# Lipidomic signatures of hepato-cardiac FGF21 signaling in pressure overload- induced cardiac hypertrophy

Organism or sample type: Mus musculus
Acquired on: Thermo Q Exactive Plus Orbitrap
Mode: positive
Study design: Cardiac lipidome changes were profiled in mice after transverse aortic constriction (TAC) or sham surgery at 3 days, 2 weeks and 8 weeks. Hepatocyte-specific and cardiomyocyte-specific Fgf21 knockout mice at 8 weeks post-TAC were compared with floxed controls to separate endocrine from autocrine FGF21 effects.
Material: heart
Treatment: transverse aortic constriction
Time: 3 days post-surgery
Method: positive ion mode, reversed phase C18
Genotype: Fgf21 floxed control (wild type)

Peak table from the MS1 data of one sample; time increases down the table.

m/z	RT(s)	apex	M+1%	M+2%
199.072	523	7.3e4	-	-
224.128	524	1.1e6	-	-
837.545	524	1.6e5	-	-
158.154	524	1.5e5	-	-
1477.079	524	7.6e4	-	-
425.490	524	7.3e4	-	-
344.242	524	7.2e4	-	-
515.537	524	6.5e4	-	-
490.336	524	6.2e4	-	-
718.574	525	2.9e5	-	-
338.341	525	1.8e5	-	-
152.107	525	1.3e5	-	-
1205.840	525	1.0e5	120	-
170.096	525	9.9e4	-	-
240.243	525	9.9e4	-	-
227.127	525	8.9e4	-	-
432.237	525	6.9e4	-	-
516.332	525	6.6e4	-	-
722.509	526	1.9e5	-	-
1482.085	526	1.2e5	-	-
652.778	526	1.2e5	127	-
253.179	526	8.9e4	-	-
184.180	526	8.5e4	-	-
559.508	526	7.5e4	-	-
1401.050	526	6.9e4	-	-
171.138	526	6.5e4	-	-
380.336	526	6.4e4	-	-
195.122	526	2.0e5	-	-
1491.181	526	1.7e5	-	-
820.643	526	1.6e5	-	-
300.201	526	1.4e5	-	-
813.609	526	1.2e5	-	-
849.618	526	1.1e5	-	-
780.605	526	9.7e4	-	-
460.281	526	9.3e4	-	-
535.625	526	8.3e4	-	-
1156.325	526	8.2e4	-	-
1199.362	526	7.0e4	129	-
334.185	526	6.6e4	-	-
658.510	526	6.1e4	-	-
